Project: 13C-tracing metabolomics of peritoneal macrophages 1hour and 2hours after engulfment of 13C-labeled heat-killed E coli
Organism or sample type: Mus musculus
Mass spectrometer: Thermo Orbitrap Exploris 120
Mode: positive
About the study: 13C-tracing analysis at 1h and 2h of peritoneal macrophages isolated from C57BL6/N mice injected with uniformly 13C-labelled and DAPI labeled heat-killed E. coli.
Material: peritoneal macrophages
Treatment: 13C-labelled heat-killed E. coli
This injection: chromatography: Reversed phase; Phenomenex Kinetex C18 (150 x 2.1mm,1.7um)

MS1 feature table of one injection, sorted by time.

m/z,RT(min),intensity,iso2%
530.324,1.99,1.0e5,-
762.529,1.99,9.6e4,-
195.138,1.99,9.4e4,-
110.072,1.99,8.9e4,-
400.764,1.99,8.0e4,-
428.194,1.99,7.4e4,-
235.130,1.99,6.6e4,-
426.171,1.99,6.3e4,-
683.471,1.99,5.8e4,-
313.237,2.00,1.1e6,-
223.988,2.00,5.9e5,-
340.230,2.00,5.5e5,-
326.215,2.00,2.3e5,-
277.216,2.00,1.6e5,-
376.306,2.00,1.4e5,-
369.204,2.00,1.2e5,-
185.117,2.00,1.1e5,-
327.142,2.00,1.1e5,-
348.274,2.00,1.1e5,-
214.601,2.00,1.0e5,-
234.114,2.00,7.0e4,-
343.267,2.00,6.5e4,-
387.168,2.00,6.1e4,-
311.221,2.00,6.0e4,-
385.167,2.00,5.3e4,-
369.264,2.00,1.3e5,-
155.107,2.00,7.5e4,-
350.217,2.00,6.6e4,-
411.189,2.00,6.0e4,-
440.337,2.00,5.6e4,-
760.514,2.00,5.4e4,-
450.343,2.01,2.8e5,-
443.241,2.01,1.4e5,-
836.544,2.01,1.3e5,-
464.337,2.01,1.0e5,-
396.311,2.01,6.5e4,-
383.259,2.01,5.7e4,-
813.548,2.01,1.7e5,-
526.314,2.01,1.0e5,-
136.022,2.01,8.0e4,-
408.258,2.01,7.4e4,-
727.999,2.01,6.8e4,-
346.332,2.01,6.1e4,-
155.143,2.02,1.1e5,-
241.216,2.02,8.1e4,-
272.258,2.02,9.7e5,-
294.240,2.02,1.8e5,-
397.324,2.02,1.7e5,-
69.070,2.02,1.5e5,-
446.327,2.02,1.2e5,-
143.143,2.02,1.1e5,-
385.183,2.02,6.1e4,-
416.337,2.02,5.0e5,-
270.316,2.02,4.5e5,-
261.110,2.02,1.3e5,-
351.214,2.02,1.2e5,-
838.560,2.02,1.0e5,-
214.253,2.02,8.9e4,-
254.211,2.02,5.5e4,-
812.544,2.03,3.4e5,-
109.522,2.03,2.3e5,-
211.169,2.03,1.3e5,-
140.068,2.03,1.1e5,-
273.254,2.03,1.0e5,-
373.274,2.03,8.3e4,-
837.548,2.03,7.6e4,-
726.525,2.03,6.6e4,-
193.159,2.03,6.4e4,-
158.964,2.03,1.2e5,-
481.310,2.04,2.4e5,-
788.544,2.04,2.0e5,-
374.327,2.04,1.4e5,-
191.164,2.04,1.4e5,-
340.357,2.04,7.1e4,-
112.520,2.04,1.2e5,-
442.353,2.05,3.1e5,-
223.064,2.05,2.0e5,-
284.295,2.05,1.5e5,-
425.136,2.05,1.4e5,-
135.081,2.05,6.3e4,-
255.159,2.05,6.3e4,-
834.526,2.05,6.2e4,-
409.162,2.05,1.0e6,-
432.238,2.05,6.4e5,-
387.180,2.05,6.0e5,-
398.327,2.05,5.5e5,-
404.207,2.05,4.0e5,-
705.986,2.05,1.6e5,-
472.342,2.05,1.3e5,-
704.511,2.05,1.1e5,-
151.112,2.05,6.0e4,-
223.169,2.05,5.4e4,-
301.075,2.06,3.2e5,-
616.177,2.06,2.6e5,-
342.373,2.06,1.4e5,-
337.235,2.06,7.2e4,-
185.190,2.06,7.0e4,-
153.127,2.06,5.5e4,-
302.305,2.06,8.7e5,8
151.075,2.06,2.9e5,-
203.201,2.06,1.9e5,-
376.306,2.06,1.5e5,-
731.607,2.06,9.8e4,-
348.274,2.06,9.7e4,-
185.154,2.06,9.5e4,-
210.185,2.06,8.7e4,-
211.133,2.06,5.8e4,-
99.014,2.06,5.4e4,-
728.501,2.06,5.3e4,-
313.237,2.07,1.1e6,-
703.508,2.07,3.5e5,-
375.212,2.07,1.7e5,-
277.216,2.07,1.6e5,-
192.138,2.07,1.4e5,-
369.204,2.07,1.1e5,-
185.117,2.07,7.9e4,-
470.324,2.07,7.1e4,-
87.055,2.07,7.0e4,-
385.167,2.07,6.6e4,-
213.601,2.07,6.6e4,-
115.087,2.07,6.6e4,-
470.309,2.07,6.5e4,-
767.434,2.07,1.8e5,-
341.196,2.07,1.1e5,-
547.492,2.07,1.1e5,-
706.989,2.07,7.5e4,-
243.196,2.07,6.9e4,-
493.346,2.07,5.3e4,-
424.342,2.07,7.7e5,-
425.215,2.07,3.3e5,-
386.327,2.07,2.8e5,-
474.358,2.07,1.1e5,-
770.565,2.07,8.9e4,-
601.374,2.07,7.4e4,-
263.178,2.07,6.4e4,-
810.527,2.07,6.0e4,-
371.327,2.08,1.1e6,-
110.522,2.08,1.5e5,-
255.232,2.08,1.4e5,-
579.362,2.08,9.4e4,-
268.264,2.08,5.8e4,-
216.923,2.08,5.6e4,-
152.118,2.08,5.4e4,-
393.309,2.08,5.8e5,-
302.297,2.08,2.8e5,-
557.348,2.08,1.3e5,-
748.528,2.08,7.5e4,-
279.157,2.08,6.6e4,-
686.439,2.08,6.2e4,-
323.183,2.08,5.7e4,-
192.124,2.08,5.5e4,-
258.279,2.09,4.0e5,-
535.335,2.09,1.7e5,-
783.069,2.09,8.8e4,-
537.813,2.09,8.1e4,-
681.496,2.09,6.5e5,-
327.008,2.09,3.1e5,-
329.005,2.09,2.7e5,-
546.488,2.09,2.7e5,-
513.322,2.09,2.2e5,-
381.330,2.09,2.2e5,-
491.309,2.09,2.0e5,-
102.092,2.09,1.6e5,-
199.180,2.09,1.2e5,-
331.002,2.09,1.1e5,-
311.185,2.09,9.4e4,-
299.183,2.09,9.1e4,-
689.560,2.09,8.5e4,-
294.939,2.09,6.9e4,-
515.800,2.09,6.8e4,-
836.670,2.09,6.4e4,-
772.583,2.09,5.9e4,-
298.347,2.10,5.0e5,-
101.071,2.10,4.4e5,-
352.793,2.10,1.7e5,-
471.773,2.10,1.0e5,-
209.154,2.10,8.9e4,-
824.539,2.10,8.3e4,-
142.098,2.10,8.2e4,-
770.062,2.10,7.6e4,-
166.098,2.10,7.6e4,-
412.342,2.10,5.4e4,-
683.973,2.10,3.3e5,-
450.358,2.10,2.3e5,-
393.286,2.10,1.7e5,-
362.236,2.10,1.6e5,-
398.241,2.10,1.4e5,-
469.296,2.10,1.4e5,-
493.787,2.10,1.0e5,-
421.317,2.10,8.2e4,-
447.283,2.10,8.1e4,-
449.760,2.10,7.3e4,-
404.124,2.10,6.2e4,-
273.242,2.10,5.4e4,-
767.435,2.11,2.4e5,-
376.259,2.11,9.8e4,-
151.112,2.11,7.9e4,-
832.506,2.11,7.2e4,-
759.070,2.11,6.2e4,-
452.249,2.11,6.2e4,-
672.982,2.11,6.2e4,-
429.399,2.11,6.0e4,-
501.296,2.11,3.0e5,-
125.071,2.11,1.3e5,-
714.494,2.11,9.5e4,-
572.358,2.11,8.1e4,-
790.537,2.11,7.2e4,-
353.299,2.11,6.6e4,-
140.118,2.11,6.5e4,-
128.082,2.11,5.6e4,-
113.071,2.11,1.2e6,-
483.249,2.11,8.9e5,-
458.254,2.11,8.5e5,-
281.138,2.11,7.2e5,-
867.372,2.11,6.7e5,21
397.201,2.11,3.9e5,-
517.291,2.11,3.2e5,-
295.118,2.11,3.2e5,-
540.307,2.11,2.8e5,-
545.286,2.11,2.7e5,-
119.084,2.11,2.5e5,-
473.265,2.11,2.3e5,-
94.600,2.11,2.0e5,-
476.265,2.11,1.9e5,-
446.254,2.11,1.9e5,-
542.323,2.11,1.8e5,-
299.149,2.11,1.8e5,-
462.249,2.11,1.7e5,-
271.188,2.11,1.6e5,-
255.582,2.11,1.6e5,-
531.275,2.11,1.3e5,-
488.299,2.11,1.3e5,-
256.582,2.11,1.2e5,-
472.269,2.11,1.2e5,-
495.152,2.11,1.1e5,-
567.318,2.11,1.1e5,-
444.238,2.11,9.7e4,-
527.276,2.11,9.7e4,-
184.073,2.11,8.3e4,-
103.803,2.11,8.2e4,-
667.469,2.11,8.1e4,-
109.299,2.11,6.7e4,-
277.096,2.11,6.6e4,-
812.673,2.11,6.2e4,-
149.082,2.11,6.2e4,-
135.079,2.11,6.0e4,-
253.264,2.12,8.4e5,-
99.056,2.12,6.5e5,-
527.367,2.12,3.8e5,-
444.369,2.12,3.5e5,-
135.081,2.12,2.3e5,-
505.181,2.12,2.3e5,-
295.190,2.12,1.9e5,-
684.474,2.12,1.9e5,-
422.324,2.12,1.9e5,-
549.380,2.12,1.6e5,-
551.858,2.12,1.2e5,-
119.086,2.12,1.2e5,-
235.133,2.12,1.1e5,-
555.318,2.12,1.1e5,-
94.712,2.12,9.3e4,-
571.393,2.12,9.3e4,-
165.076,2.12,9.2e4,-
451.361,2.12,8.1e4,-
744.454,2.12,7.6e4,-
532.291,2.12,6.9e4,-
399.764,2.12,6.8e4,-
700.428,2.12,6.8e4,-
108.060,2.12,6.7e4,-
751.547,2.12,6.4e4,-
814.547,2.12,7.0e5,17
398.340,2.12,2.8e5,-
416.396,2.12,2.4e5,-
529.844,2.12,2.0e5,-
172.170,2.12,1.7e5,-
414.389,2.12,1.2e5,-
327.271,2.12,1.0e5,-
335.306,2.12,8.7e4,-
554.273,2.12,8.6e4,-
701.560,2.12,6.7e4,-
200.201,2.12,5.7e4,-
814.688,2.13,3.8e5,-
507.831,2.13,3.3e5,-
700.528,2.13,1.7e5,-
660.986,2.13,1.5e5,-
650.968,2.13,1.2e5,-
766.537,2.13,6.3e4,-
78.287,2.13,5.5e4,-
483.340,2.13,7.9e5,-
505.353,2.13,5.7e5,-
352.291,2.13,3.3e5,-
642.455,2.13,6.3e4,-
84.286,2.13,6.2e4,-
461.327,2.14,1.0e6,-
463.805,2.14,6.1e5,-
343.787,2.14,6.0e5,-
661.960,2.14,5.2e5,-
485.818,2.14,4.3e5,-
201.185,2.14,2.9e5,-
476.373,2.14,1.3e5,-
466.283,2.14,1.2e5,-
904.621,2.14,1.2e5,-
664.437,2.14,1.1e5,-
79.029,2.14,5.5e4,-
439.314,2.14,9.6e5,-
441.792,2.14,6.8e5,-
526.293,2.14,5.1e5,-
736.577,2.14,5.1e5,-
110.522,2.14,1.9e5,-
444.269,2.14,1.6e5,-
413.288,2.14,1.5e5,-
256.227,2.14,1.2e5,-
340.321,2.14,1.1e5,-
183.174,2.14,9.7e4,-
840.563,2.14,9.5e4,-
776.639,2.14,7.6e4,-
538.387,2.14,6.9e4,-
548.275,2.14,6.5e4,-
578.273,2.14,5.9e4,-
73.276,2.14,5.5e4,-
419.779,2.15,5.8e5,-
816.568,2.15,4.9e5,16
860.594,2.15,2.3e5,-
792.591,2.15,2.0e5,-
821.524,2.15,1.3e5,-
468.309,2.15,1.2e5,-
137.133,2.15,1.2e5,-
865.550,2.15,7.3e4,-
470.384,2.15,6.6e4,-
322.272,2.15,6.4e4,-
796.077,2.15,5.5e4,-
417.301,2.15,6.2e5,-
397.765,2.15,3.2e5,-
822.498,2.15,2.5e5,-
772.543,2.16,8.3e5,-
286.310,2.16,6.4e5,-
328.357,2.16,2.8e5,-
777.497,2.16,2.7e5,-
395.288,2.16,2.2e5,-
422.256,2.16,1.5e5,-
250.119,2.16,1.1e5,-
400.243,2.16,9.5e4,-
816.704,2.16,7.7e4,-
448.340,2.16,7.5e4,-
228.269,2.16,5.4e4,-
784.587,2.16,5.8e5,-
733.472,2.16,4.4e5,-
212.201,2.16,2.3e5,-
370.368,2.16,2.2e5,-
283.175,2.16,1.9e5,-
356.389,2.16,1.9e5,-
763.595,2.16,1.7e5,-
327.201,2.16,1.5e5,-
371.228,2.16,8.5e4,-
130.134,2.16,8.1e4,-
478.322,2.16,5.7e5,-
689.445,2.16,5.4e5,-
428.373,2.16,4.0e5,-
524.275,2.16,2.9e5,-
239.664,2.16,1.9e5,-
110.522,2.16,1.8e5,-
344.289,2.16,1.5e5,-
398.842,2.16,1.4e5,-
80.037,2.16,1.3e5,-
209.154,2.16,1.0e5,-
119.014,2.16,7.3e4,-
546.257,2.16,7.3e4,-
76.055,2.16,7.1e4,-
722.511,2.16,6.1e4,-
319.224,2.16,5.9e4,-
394.277,2.17,3.8e5,-
278.248,2.17,8.9e4,-
71.163,2.17,8.4e4,-
84.062,2.17,7.7e4,-
130.098,2.17,7.5e4,-
645.419,2.17,6.4e5,-
452.374,2.17,2.6e5,-
274.184,2.17,1.8e5,-
628.955,2.17,1.2e5,-
191.143,2.17,1.0e5,-
759.070,2.17,9.6e4,-
66.271,2.17,8.2e4,-
624.469,2.17,7.0e4,-
668.495,2.17,6.0e4,-
601.393,2.18,6.8e5,-
478.293,2.18,1.8e5,-
239.149,2.18,1.1e5,-
716.523,2.18,8.4e4,-
235.133,2.18,8.3e4,-
70.886,2.18,6.4e4,-
557.366,2.18,8.2e5,-
639.946,2.18,7.8e5,-
513.340,2.18,6.0e5,-
288.253,2.18,2.1e5,-
528.309,2.18,2.0e5,-
183.080,2.18,1.8e5,-
642.424,2.18,1.6e5,-
337.235,2.18,1.1e5,-
580.442,2.18,1.1e5,-
70.830,2.18,9.1e4,-
